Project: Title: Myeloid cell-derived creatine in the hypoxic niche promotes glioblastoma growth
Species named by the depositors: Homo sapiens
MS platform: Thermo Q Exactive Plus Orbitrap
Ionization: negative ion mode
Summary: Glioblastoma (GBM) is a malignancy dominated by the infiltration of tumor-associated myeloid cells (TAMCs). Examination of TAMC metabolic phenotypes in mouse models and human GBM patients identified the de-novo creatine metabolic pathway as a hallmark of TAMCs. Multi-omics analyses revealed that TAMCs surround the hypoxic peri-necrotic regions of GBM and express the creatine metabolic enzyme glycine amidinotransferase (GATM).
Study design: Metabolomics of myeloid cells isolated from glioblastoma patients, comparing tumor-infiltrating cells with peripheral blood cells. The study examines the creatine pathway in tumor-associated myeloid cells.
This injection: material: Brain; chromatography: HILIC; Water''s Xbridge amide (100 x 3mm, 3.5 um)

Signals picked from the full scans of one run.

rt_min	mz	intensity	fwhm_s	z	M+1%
0.96	314.9801	3.2e4	24	-	-
0.99	128.0352	2.3e6	8	-	-
0.99	116.0716	1.9e6	8	-	-
0.99	150.0007	7.5e4	44	-	-
0.99	150.0394	4.1e4	20	-	-
0.99	173.0818	3.3e4	14	-	-
0.99	332.6969	3.2e4	16	-	-
1.02	297.2435	4.3e4	105	-	-
1.02	299.0026	3.6e4	48	-	-
1.02	199.1340	3.0e4	30	-	-
1.02	288.9162	2.8e4	20	-	-
1.06	233.9239	2.9e4	32	-	-
1.06	239.2015	2.9e4	20	-	-
1.09	158.1266	4.5e4	143	-	-
1.09	242.2205	4.4e4	8	-	-
1.09	109.0350	4.1e4	55	-	-
1.09	84.0284	3.5e4	34	-	-
1.09	256.7671	3.0e4	34	-	-
1.12	116.0716	1.9e6	12	-	-
1.12	114.9362	2.2e5	24	-	-
1.12	248.9603	5.0e4	57	-	-
1.12	136.9743	4.4e4	99	-	-
1.12	171.8742	3.9e4	42	-	-
1.12	66.0178	3.6e4	91	-	-
1.12	210.9384	3.4e4	60	-	-
1.12	277.0959	3.3e4	24	-	-
1.12	327.1144	3.0e4	14	-	-
1.16	128.0352	2.1e6	12	-	-
1.16	364.8895	1.1e5	153	-	-
1.16	110.0012	8.1e4	10	-	-
1.16	171.0663	4.5e4	12	-	-
1.16	139.0148	3.7e4	56	-	-
1.16	126.9703	3.3e4	32	-	-
1.16	187.0013	3.2e4	30	-	-
1.19	114.0561	2.0e6	14	-	-
1.19	156.9977	1.5e5	12	-	-
1.19	119.0296	1.3e5	16	-	-
1.19	228.2048	4.5e4	52	-	-
1.19	181.0349	4.4e4	36	-	-
1.19	144.0454	4.3e4	77	-	-
1.19	191.0207	3.2e4	20	-	-
1.19	203.0827	2.9e4	24	-	-
1.22	121.9439	4.0e4	44	-	-
1.26	88.0403	2.4e6	28	-	-
1.26	61.9882	4.7e5	28	-	-
1.26	217.0114	6.1e4	101	-	-
1.26	150.0441	2.9e4	63	-	-
1.29	114.9361	2.0e5	8	-	-
1.29	149.9981	1.5e5	18	-	-
1.29	366.8866	5.5e4	155	-	-
1.29	258.7641	3.1e4	36	-	-
1.29	187.0611	3.0e4	14	-	-
1.32	110.0013	1.1e5	12	-	-
1.32	287.0359	4.7e4	28	-	-
1.32	267.0716	4.0e4	60	-	-
1.32	314.8850	2.8e4	26	-	-
1.36	74.0247	9.2e5	14	-	-
1.36	125.9001	1.4e5	26	-	-
1.36	283.1036	4.0e4	16	-	-
1.36	232.9789	3.8e4	60	-	-
1.36	211.0823	3.0e4	24	-	-
1.39	107.9964	2.3e5	55	-	-
1.39	60.0198	6.4e4	16	-	-
1.39	109.0352	4.8e4	14	-	-
1.39	236.9921	4.7e4	48	-	-
1.39	242.1761	4.6e4	44	-	-
1.39	120.0350	3.0e4	56	-	-
1.42	119.0304	1.4e5	18	-	-
1.42	251.9809	5.9e4	28	-	-
1.42	269.2119	3.8e4	61	-	-
1.42	163.0763	3.0e4	42	-	-
1.45	114.0561	1.9e6	12	-	-
1.45	116.0716	1.9e6	16	-	-
1.45	105.0192	1.1e6	105	-	-
1.45	293.0284	3.5e4	54	-	-
1.45	152.0353	3.3e4	24	-	-
1.45	253.0748	3.3e4	42	-	-
1.45	417.0252	3.0e4	24	-	-
1.52	156.9976	1.8e5	28	-	-
1.52	120.9278	6.6e4	22	-	-
1.52	243.0458	3.4e4	36	-	-
1.55	107.9964	2.4e5	32	-	-
1.59	112.9855	1.9e6	36	-	-
1.59	119.0409	7.5e4	44	-	-
1.59	112.0233	4.0e4	75	-	-
1.59	200.0230	2.9e4	22	-	-
1.62	114.0560	1.8e6	20	-	-
1.62	91.0036	2.2e5	143	-	-
1.62	92.9279	1.3e5	93	-	-
1.62	110.0012	9.2e4	8	-	-
1.62	149.9878	6.5e4	24	-	-
1.62	157.0440	4.3e4	105	-	-
1.62	171.0664	3.5e4	32	-	-
1.65	128.0352	2.1e6	18	-	-
1.65	116.0716	1.8e6	22	-	-
1.65	149.0607	3.5e4	28	-	-
1.65	149.9448	3.0e4	22	-	-
1.69	225.1859	4.8e4	103	-	-
1.69	121.9439	4.1e4	34	-	-
1.69	85.0043	3.6e4	95	-	-
